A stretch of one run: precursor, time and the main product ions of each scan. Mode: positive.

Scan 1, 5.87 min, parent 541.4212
strong (>30%): 156.066 222.113 240.123 258.133 264.123 282.133 370.259 482.384
medium (5-30%): 110.061 128.071 174.079 190.122 192.139 194.121 198.079 212.131 236.132 241.130 265.127 338.201 371.269 483.388

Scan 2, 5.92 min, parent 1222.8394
strong (>30%): 560.392 561.396
medium (5-30%): 236.128 254.139 388.253 448.268 500.371
weak (<5%): 305.177 559.527

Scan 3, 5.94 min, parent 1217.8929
strong (>30%): 236.128 254.138
medium (5-30%): 163.113 190.123 208.136 209.120 237.136 254.115 255.145 366.263 495.272
weak (<5%): 367.272 439.210 551.334

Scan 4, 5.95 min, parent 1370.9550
strong (>30%): 439.203 495.265 496.269 551.327 607.391 663.454 664.458
medium (5-30%): 383.140 440.206 497.281 552.332 573.499 597.497 608.394 665.475 708.526 709.511
weak (<5%): 384.149

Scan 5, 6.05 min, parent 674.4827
strong (>30%): 193.086 239.091 257.102
medium (5-30%): 165.094 175.076 195.103 211.097 221.081 240.095 258.106 313.164 369.228

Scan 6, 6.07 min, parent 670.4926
strong (>30%): 237.076 294.133 295.136 312.143
medium (5-30%): 119.087 182.084 202.125 210.079 220.133 222.151 230.121 248.128 250.144 255.091 266.139 276.128 284.153 313.153 340.218 350.202 396.282 610.480

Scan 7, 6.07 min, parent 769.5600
strong (>30%): 288.159 306.169 334.165 352.176 408.238
medium (5-30%): 195.003 242.154 243.141 260.164 261.151 270.148 289.165 307.176 316.154 335.168 353.179 409.242
weak (<5%): 184.074 298.145 362.233 390.227

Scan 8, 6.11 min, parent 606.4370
strong (>30%): 217.122 235.133 258.149 276.159 322.165 336.181 434.290 606.436
medium (5-30%): 147.044 149.098 172.112 189.127 190.126 216.142 234.152 259.156 277.163 304.159 323.169 364.175 435.292 494.319

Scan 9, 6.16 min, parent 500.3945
strong (>30%): 167.034 169.050
medium (5-30%): 125.025 141.056 168.040 185.044 187.063 241.111 243.126
weak (<5%): 139.040 259.122 447.353

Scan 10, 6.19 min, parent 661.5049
strong (>30%): 383.141 439.204 495.265 551.328
medium (5-30%): 81.070 165.130 177.054 261.223 289.215 290.222 307.229 327.083 337.275 607.391
weak (<5%): 95.086 107.086 109.102

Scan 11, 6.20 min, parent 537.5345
strong (>30%): 281.295 282.283
medium (5-30%): 283.282 299.305 300.308 537.537
weak (<5%): 282.249

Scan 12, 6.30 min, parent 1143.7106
strong (>30%): 219.174 1143.713
medium (5-30%): 163.114 203.146 220.178

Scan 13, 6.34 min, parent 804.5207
strong (>30%): 736.534 737.537
medium (5-30%): 738.539

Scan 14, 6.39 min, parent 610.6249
strong (>30%): 281.295 282.283 309.325 310.309 311.313 499.239 565.568
medium (5-30%): 283.281 299.305 327.336 387.121 443.175 500.251 555.314 566.581
weak (<5%): 300.311 444.187 556.308

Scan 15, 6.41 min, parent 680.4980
strong (>30%): 145.028 177.055 439.204 495.266
medium (5-30%): 89.060 178.060 262.257 327.082 383.141 479.240 496.270 535.308 551.327 552.344 591.359 607.402 608.407 647.420 663.468
weak (<5%): 335.201 440.215 664.462

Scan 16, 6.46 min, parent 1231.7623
strong (>30%): 219.175 369.204 1198.772 1199.775
medium (5-30%): 91.930 203.145 220.180 259.172 260.174 301.182 370.211 413.235 427.251 631.400 632.405 703.429 733.437 937.579 939.531 994.628 1157.719
weak (<5%): 661.649

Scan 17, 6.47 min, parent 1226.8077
strong (>30%): 259.169
medium (5-30%): 203.107 219.174 260.172

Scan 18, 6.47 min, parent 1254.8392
strong (>30%): 259.173
medium (5-30%): 163.040 203.110 219.105 219.178 246.094 260.176 694.417 1190.796

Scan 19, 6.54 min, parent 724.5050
strong (>30%): 294.133 312.144 336.144 439.204 511.260 567.325 623.385 679.450
medium (5-30%): 182.084 228.090 244.137 246.153 383.140 437.189 440.215 493.252 495.274 512.275 568.325 624.388 680.451 685.438

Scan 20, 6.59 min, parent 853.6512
strong (>30%): 334.164 352.176
medium (5-30%): 82.063 95.086 266.911 270.153 288.165 306.173 316.158 335.173 353.185 447.353
weak (<5%): 266.854

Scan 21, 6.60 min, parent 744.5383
strong (>30%): 195.003 744.538
medium (5-30%): 117.092 234.151 572.402 632.425
weak (<5%): 80.055 95.086 124.082 168.108 290.142 305.175 308.153 460.273 684.525

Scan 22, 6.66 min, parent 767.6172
strong (>30%): 195.003 308.148
medium (5-30%): 102.068 158.966 198.977 216.142 226.955 234.152 244.137 262.147 290.143 309.157 326.161 447.356
weak (<5%): 80.055 117.092 168.108 272.131 280.158

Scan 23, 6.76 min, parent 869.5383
strong (>30%): 521.310 764.568 801.548 802.553
medium (5-30%): 522.323 533.264
weak (<5%): 593.283 803.565

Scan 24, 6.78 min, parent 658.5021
strong (>30%): 658.502
medium (5-30%): 227.092 434.251 546.376 547.380
weak (<5%): 153.093 225.079 297.211 304.118 322.130 416.247 435.263

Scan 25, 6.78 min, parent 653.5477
strong (>30%): 192.138 264.123 282.133
medium (5-30%): 107.049 150.091 163.112 165.127 168.102 190.123 193.142 218.118 236.128 265.126 283.136
weak (<5%): 191.129 447.346

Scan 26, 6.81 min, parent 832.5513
strong (>30%): 764.564 765.568
medium (5-30%): 102.069 117.092 146.096 766.585

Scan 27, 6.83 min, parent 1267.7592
strong (>30%): 219.174 1199.773 1200.773
medium (5-30%): 220.181 1201.800

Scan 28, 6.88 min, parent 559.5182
strong (>30%): 559.517
weak (<5%): 90.977 133.076 158.931 158.966 201.835 337.166 374.106 449.297

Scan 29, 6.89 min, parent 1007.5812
strong (>30%): 939.604 940.605
medium (5-30%): 405.142 521.314 659.367 683.372 684.381 941.619
weak (<5%): 347.097 421.137 940.775

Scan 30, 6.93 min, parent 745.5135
strong (>30%): 195.003 745.521
medium (5-30%): 124.082 190.122 262.255 263.260
weak (<5%): 81.071 85.102 117.092 129.989 551.506

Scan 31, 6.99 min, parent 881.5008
strong (>30%): 813.510 814.514
medium (5-30%): 104.993 533.272 557.271 558.285 815.521
weak (<5%): 160.984 279.048 325.216

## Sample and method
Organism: Zea mays with Bacillus subtilis
Instrument: Q-Exactive
Preparation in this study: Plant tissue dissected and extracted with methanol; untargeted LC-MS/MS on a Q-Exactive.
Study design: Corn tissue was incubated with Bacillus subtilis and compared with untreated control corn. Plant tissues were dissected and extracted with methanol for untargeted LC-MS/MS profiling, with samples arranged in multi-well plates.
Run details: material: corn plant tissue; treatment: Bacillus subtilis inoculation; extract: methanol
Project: Corn-Bacillus Interaction V
Accession: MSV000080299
